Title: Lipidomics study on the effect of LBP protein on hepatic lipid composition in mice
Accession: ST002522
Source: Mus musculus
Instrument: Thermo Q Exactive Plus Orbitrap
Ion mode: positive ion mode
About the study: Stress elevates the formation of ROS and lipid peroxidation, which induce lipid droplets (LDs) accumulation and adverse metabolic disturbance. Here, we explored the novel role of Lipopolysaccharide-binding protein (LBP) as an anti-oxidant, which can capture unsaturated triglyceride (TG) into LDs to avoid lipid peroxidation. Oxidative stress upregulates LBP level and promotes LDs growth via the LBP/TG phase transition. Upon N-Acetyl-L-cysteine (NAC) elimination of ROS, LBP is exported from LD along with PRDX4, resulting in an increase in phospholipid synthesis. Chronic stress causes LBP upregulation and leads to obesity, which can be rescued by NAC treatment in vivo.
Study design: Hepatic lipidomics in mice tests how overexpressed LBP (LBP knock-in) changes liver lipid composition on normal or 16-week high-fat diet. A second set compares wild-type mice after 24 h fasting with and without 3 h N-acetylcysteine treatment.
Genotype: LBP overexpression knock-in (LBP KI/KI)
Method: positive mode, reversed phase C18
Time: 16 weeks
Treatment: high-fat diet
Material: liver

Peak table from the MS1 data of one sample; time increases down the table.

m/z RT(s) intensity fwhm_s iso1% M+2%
364.190 66 1.3e5 9 - -
265.202 66 1.2e5 8 - -
426.824 66 1.2e5 13 - -
298.179 66 1.2e5 7 - -
286.953 66 1.1e5 16 - -
396.297 66 1.0e5 10 - -
538.838 66 1.0e5 13 - -
399.328 66 8.9e4 56 - -
342.862 66 8.9e4 18 - -
284.163 66 8.7e4 8 - -
758.225 66 8.5e4 32 - -
448.017 66 8.5e4 5 - -
266.153 67 2.1e6 9 15 6
246.244 67 5.2e5 11 - -
274.874 67 4.4e5 17 - -
250.179 67 3.6e5 9 - -
267.124 67 3.2e5 11 - -
419.269 67 2.4e5 9 - -
431.220 67 2.2e5 8 - -
318.901 67 2.0e5 16 - -
497.338 67 1.7e5 9 - -
323.244 67 1.3e5 8 - -
242.213 67 1.2e5 5 - -
367.271 67 1.1e5 7 - -
410.850 67 1.1e5 12 - -
454.876 67 9.9e4 16 - -
225.150 67 8.6e4 54 - -
308.223 67 7.7e4 8 - -
376.261 69 2.5e6 11 23 -
228.197 69 1.7e6 12 14 -
474.287 69 3.6e5 11 25 -
436.319 69 3.3e5 10 - -
664.469 69 2.0e5 11 - -
369.171 69 1.4e5 11 - -
442.798 69 1.4e5 9 - -
211.170 69 1.3e5 12 - -
279.218 69 1.3e5 7 - -
225.971 69 1.0e5 7 - -
208.134 69 9.8e4 26 - -
307.168 69 9.1e4 12 - -
227.202 69 7.7e4 14 - -
463.366 70 1.7e6 11 31 -
326.211 70 1.5e6 10 17 -
350.211 70 9.0e5 12 21 -
479.362 70 6.2e5 11 24 -
352.226 70 5.9e5 17 24 -
414.217 70 5.5e5 11 - -
421.319 70 3.5e5 10 25 -
340.271 70 3.2e5 9 - -
570.249 70 2.9e5 9 26 -
361.200 70 2.9e5 11 - -
488.303 70 2.8e5 13 32 -
302.927 70 2.2e5 15 - -
449.351 70 2.0e5 8 - -
537.404 70 1.8e5 5 - -
398.313 70 1.8e5 12 - -
789.472 70 1.8e5 7 - -
419.243 70 1.7e5 7 - -
310.238 70 1.6e5 11 - -
598.294 70 1.6e5 12 - -
317.174 70 1.5e5 8 - -
254.213 70 1.2e5 10 - -
352.271 70 9.7e4 9 - -
358.836 70 9.5e4 14 - -
839.343 70 9.3e4 7 - -
536.337 70 9.2e4 7 - -
369.858 70 9.0e4 12 - -
433.259 70 8.4e4 12 - -
292.847 70 8.2e4 11 - -
348.195 71 2.9e5 11 - -
290.848 71 2.6e5 16 - -
493.343 71 2.1e5 11 - -
275.202 71 1.4e5 31 - -
470.851 71 1.3e5 16 - -
281.176 71 1.1e5 30 - -
486.825 71 1.0e5 14 - -
241.217 71 1.0e5 19 - -
276.873 71 1.0e5 17 - -
435.216 71 1.0e5 9 - -
206.887 71 9.8e4 16 - -
406.355 71 9.0e4 11 - -
264.197 71 8.6e4 28 - -
223.134 71 8.1e4 55 - -
516.335 73 3.7e5 11 - -
281.140 73 2.8e5 12 - -
222.989 73 2.3e5 26 - -
845.703 73 1.8e5 18 47 -
354.286 73 1.6e5 9 - -
459.251 73 1.6e5 11 - -
893.703 73 1.4e5 9 - -
874.738 73 1.3e5 14 - -
526.760 73 9.5e4 7 - -
397.202 73 9.5e4 8 - -
302.234 73 9.2e4 27 - -
477.363 73 8.8e4 12 - -
291.244 73 7.8e4 7 - -
266.843 73 7.8e4 16 - -
362.328 74 1.2e6 9 22 -
897.735 74 5.4e5 24 60 29
502.319 74 4.8e5 11 32 -
356.257 74 2.7e5 9 31 -
400.284 74 2.0e5 11 - -
375.216 74 1.6e5 9 - -
437.196 74 1.4e5 11 - -
256.228 74 1.4e5 11 - -
312.254 74 1.3e5 57 - -
426.323 74 1.2e5 8 - -
228.270 74 1.1e5 13 - -
270.244 74 1.1e5 27 - -
412.329 74 9.9e4 11 - -
679.319 74 7.9e4 8 - -
518.314 76 2.0e5 11 38 -
294.184 76 2.0e5 12 - -
583.258 76 1.3e5 14 - -
381.253 76 1.2e5 8 - -
901.766 76 1.2e5 42 - -
340.284 76 8.8e4 14 - -
560.337 76 8.8e4 14 - -
239.202 76 8.6e4 20 - -
383.221 76 8.4e4 16 - -
454.278 76 8.1e4 7 - -
260.173 76 7.9e4 24 - -
354.242 77 3.7e5 12 32 -
873.735 77 2.3e5 12 - -
896.722 77 2.2e5 30 - -
923.748 77 1.3e5 18 70 -
230.249 78 1.5e6 11 14 -
424.284 78 1.0e5 19 - -
261.929 78 7.7e4 12 - -
288.291 79 1.8e6 12 22 -
290.270 79 3.4e5 12 - -
316.286 79 1.4e5 16 - -
370.297 79 8.3e4 43 - -
263.202 79 8.3e4 35 - -
332.200 81 2.5e5 13 21 -
320.871 81 9.4e4 30 - -
604.281 82 2.1e5 11 33 -
697.220 82 9.5e4 9 - -
336.845 82 8.7e4 17 - -
245.955 82 8.0e4 21 - -
659.263 84 3.8e5 12 27 -
272.260 84 3.0e5 11 - -
294.244 84 2.4e5 24 - -
681.245 84 1.3e5 13 - -
254.249 84 9.6e4 33 - -
361.275 85 1.3e6 13 24 -
621.307 85 1.2e6 12 32 -
570.286 85 6.0e5 15 33 -
603.297 85 4.0e5 12 - -
638.334 85 3.9e5 13 39 -
580.283 85 2.2e5 11 36 -
643.290 85 2.1e5 12 36 -
244.265 85 1.9e5 15 - -
304.286 85 1.3e5 15 - -
384.312 85 8.6e4 34 - -
406.273 86 1.5e5 17 - -
584.241 86 1.2e5 15 - -
336.231 89 1.4e6 15 19 7
412.254 89 7.7e4 8 - -
546.286 90 1.3e6 16 31 -
556.283 90 5.4e5 12 34 -
895.719 90 4.4e5 28 - -
346.333 90 3.6e5 9 24 -
290.285 90 2.7e5 11 - -
337.275 90 2.6e5 13 20 -
530.268 90 1.3e5 11 - -
921.734 90 1.2e5 21 - -
388.254 90 1.0e5 15 - -
390.359 90 9.4e4 8 - -
334.216 92 1.7e6 13 21 8
302.307 92 9.3e5 11 21 -
518.327 92 9.3e5 12 30 8
509.290 92 3.2e5 12 29 -
363.291 92 1.5e5 16 - -
576.413 92 1.3e5 8 - -
690.261 92 1.2e5 8 - -
491.279 92 1.2e5 9 - -
623.320 92 1.2e5 19 - -
325.202 92 9.6e4 58 - -
553.317 92 9.5e4 8 - -
383.364 92 8.4e4 7 - -
531.271 92 8.3e4 13 - -
296.260 93 1.5e6 12 21 -
468.311 93 6.8e5 12 27 -
279.160 93 6.2e5 12 21 -
318.242 93 4.1e5 11 20 -
506.267 93 3.8e5 8 22 -
488.361 93 3.5e5 11 27 -
341.318 93 3.3e5 11 23 -
278.249 93 3.0e5 12 19 -
532.387 93 2.8e5 12 30 -
317.116 93 2.5e5 9 - -
492.311 93 2.3e5 11 37 -
674.287 93 2.1e5 9 27 -
540.309 93 1.3e5 16 - -
652.295 93 1.1e5 16 - -
255.124 93 8.2e4 47 - -
281.268 93 7.7e4 11 - -
390.323 94 1.3e5 456 - -
205.087 94 1.1e5 12 - -
